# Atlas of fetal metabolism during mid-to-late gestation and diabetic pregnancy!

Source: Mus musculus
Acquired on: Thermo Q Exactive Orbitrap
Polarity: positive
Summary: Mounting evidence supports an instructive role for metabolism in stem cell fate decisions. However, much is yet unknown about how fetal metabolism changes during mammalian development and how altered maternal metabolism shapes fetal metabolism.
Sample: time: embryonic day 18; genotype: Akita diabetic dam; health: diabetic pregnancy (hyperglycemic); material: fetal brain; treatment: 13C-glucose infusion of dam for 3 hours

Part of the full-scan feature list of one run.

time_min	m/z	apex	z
19.66	387.961	9.0e3	-
19.66	228.884	5.7e3	-
19.66	538.664	5.7e3	-
19.72	234.864	3.0e4	1
19.72	536.665	8.7e3	-
19.72	402.780	7.1e3	-
19.72	374.774	7.1e3	-
19.72	280.843	5.3e3	-
19.72	250.806	5.1e3	-
19.78	520.691	1.1e4	-
19.78	332.840	1.1e4	-
19.78	440.745	7.1e3	-
19.78	150.026	5.5e3	-
19.83	194.876	2.9e4	-
19.83	250.842	2.6e4	-
19.83	274.857	2.5e4	-
19.83	356.802	1.8e4	-
19.83	438.748	1.6e4	-
19.83	320.835	1.5e4	-
19.83	212.851	1.3e4	-
19.83	174.895	1.3e4	-
19.83	250.896	1.2e4	-
19.83	410.817	9.3e3	-
19.83	358.799	7.6e3	-
19.83	376.801	5.8e3	-
19.83	211.168	4.7e3	-
19.83	138.980	4.4e3	-
19.89	152.919	3.6e4	1
19.89	238.890	2.4e4	-
19.89	316.814	1.6e4	-
19.89	422.773	9.6e3	-
19.89	316.867	8.7e3	-
19.89	212.911	7.7e3	-
19.89	282.879	7.0e3	-
19.89	276.855	7.0e3	-
19.89	294.884	6.6e3	-
19.89	235.902	6.4e3	-
19.95	218.890	4.3e4	-
19.95	266.864	2.7e4	-
19.95	156.945	2.4e4	-
19.95	220.889	1.3e4	-
19.95	196.877	1.2e4	-
19.95	394.844	1.2e4	-
19.95	235.956	1.2e4	-
19.95	200.934	9.8e3	-
19.95	428.820	8.8e3	-
19.95	372.861	7.6e3	-
19.95	328.872	6.8e3	-
19.95	260.881	6.5e3	-
19.95	342.826	5.9e3	-
19.95	287.220	4.6e3	-
19.95	211.848	4.3e3	-
19.95	176.127	3.6e3	-
20.01	142.026	3.0e4	-
20.01	234.869	2.3e4	-
20.01	258.883	2.1e4	-
20.01	272.031	2.0e4	-
20.01	146.925	1.8e4	-
20.01	212.072	1.7e4	-
20.01	300.840	1.3e4	-
20.01	234.921	1.3e4	-
20.01	328.864	1.3e4	-
20.01	461.136	5.5e3	-
20.01	216.924	4.4e3	-
20.01	304.861	4.4e3	-
20.06	178.902	2.1e4	-
20.06	222.916	1.3e4	-
20.06	211.956	1.2e4	-
20.06	228.006	8.9e3	-
20.06	290.916	8.8e3	-
20.06	212.940	8.6e3	-
20.06	204.915	8.3e3	-
20.06	278.911	7.2e3	-
20.06	367.910	7.1e3	-
20.06	152.923	5.8e3	-
20.06	182.948	5.7e3	-
20.06	196.937	5.3e3	-
20.06	312.024	5.2e3	-
20.06	266.906	4.8e3	-
20.12	209.068	8.1e4	1
20.12	184.919	5.1e4	-
20.12	202.917	4.0e4	-
20.12	136.946	2.6e4	-
20.12	212.080	2.1e4	-
20.12	242.909	1.8e4	-
20.12	289.932	1.5e4	-
20.12	312.898	1.4e4	-
20.12	219.928	1.2e4	-
20.12	158.921	1.2e4	-
20.12	356.888	1.2e4	-
20.12	378.871	1.1e4	-
20.12	180.903	1.0e4	-
20.12	390.875	9.7e3	-
20.12	284.866	9.5e3	-
20.12	308.880	8.8e3	-
20.12	500.867	7.1e3	-
20.12	218.041	6.2e3	-
20.12	312.890	6.1e3	-
20.12	138.943	5.5e3	-
20.12	322.901	5.4e3	-
